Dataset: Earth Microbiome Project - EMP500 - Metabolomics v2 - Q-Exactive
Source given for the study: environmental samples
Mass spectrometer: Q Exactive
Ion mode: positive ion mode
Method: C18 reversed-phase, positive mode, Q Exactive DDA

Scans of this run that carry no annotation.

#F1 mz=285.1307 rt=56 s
53.8762 5
54.6421 6
62.7075 8
142.1224 17
285.1307 100

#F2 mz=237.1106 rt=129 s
84.0810 10
91.0540 6
95.0488 5
101.0604 6
107.0490 6
109.0646 12
121.1011 6
131.0849 6
135.0440 5
135.0798 8
149.0959 17
173.0956 7
174.1260 5
177.0905 11
183.0794 5
191.1070 10
219.1011 15
237.1102 100

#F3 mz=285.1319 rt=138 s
62.0645 4
70.0087 4
70.0656 9
81.0701 5
84.0810 11
91.0542 5
105.0702 5
118.0860 7
165.0912 6
271.9655 6
285.1303 100

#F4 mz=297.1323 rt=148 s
69.0703 7
79.0545 8
81.0699 10
84.0808 14
86.0966 6
95.0490 10
107.0492 9
117.0697 6
118.0856 6
121.0651 7
145.0649 6
159.0812 9
163.0753 10
173.1296 10
177.0913 6
279.1194 7
279.1712 9
297.1302 100

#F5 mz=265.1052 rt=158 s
69.0701 15
79.0543 15
81.0339 13
81.0700 15
91.0544 13
93.0697 14
95.0491 19
107.0493 17
117.0697 14
121.0645 12
131.0854 20
145.0645 14
145.1011 15
159.0801 15
173.0958 18
201.0910 12
247.0958 12
265.1046 100

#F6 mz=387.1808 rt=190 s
57.0339 21
79.0545 27
81.0334 20
81.0699 24
91.0544 23
93.0699 25
95.0492 19
105.0697 23
107.0492 28
109.0649 29
118.0858 22
121.0647 28
135.0801 20
145.0647 19
147.0805 24
159.0804 26
369.1699 30
387.1771 100

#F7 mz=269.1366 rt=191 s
79.0543 10
81.0336 9
81.0702 12
93.0700 11
95.0491 9
105.0699 9
131.0855 12
135.0804 11
149.0960 10
167.0857 10
169.1015 9
181.1014 10
185.0959 10
195.1164 9
209.1337 11
223.1486 13
251.1460 11
269.1333 100

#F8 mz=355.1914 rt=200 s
79.0543 24
81.0701 34
91.0543 21
93.0701 23
105.0698 26
107.0491 23
109.0648 35
118.0862 48
129.0699 21
131.0854 23
135.0804 26
147.0804 25
173.0960 21
183.1164 25
184.0733 23
319.1695 23
337.1809 52
355.1918 100

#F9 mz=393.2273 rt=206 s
57.0339 26
79.0545 26
81.0700 39
91.0542 28
93.0698 26
95.0489 24
105.0699 27
107.0492 31
109.0648 47
117.0701 27
119.0851 25
121.0646 29
135.0803 27
137.0457 39
147.0808 25
153.0412 28
159.0808 23
393.2313 100

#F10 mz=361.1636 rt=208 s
79.0544 16
81.0701 19
85.0285 11
91.0544 12
93.0699 15
105.0699 14
107.0489 12
109.0648 23
121.0647 17
123.0803 11
131.0853 13
133.0647 11
137.0456 23
147.0804 11
149.0597 11
159.0806 13
161.0958 11
361.1621 100

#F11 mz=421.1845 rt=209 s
57.0340 34
67.0546 25
79.0544 30
81.0700 31
91.0542 21
93.0699 28
95.0493 31
105.0700 25
107.0492 34
109.0648 51
117.0699 22
121.0647 35
129.0549 31
133.0649 24
135.0806 32
137.0457 46
403.1638 22
421.1797 100

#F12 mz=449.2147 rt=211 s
57.0340 8
67.0547 7
79.0544 11
81.0700 10
91.0541 11
93.0699 11
95.0492 9
97.0648 8
105.0700 8
107.0493 7
109.0648 11
117.0701 7
131.0852 8
135.0800 7
137.0455 7
147.0803 8
339.1948 7
449.2130 100
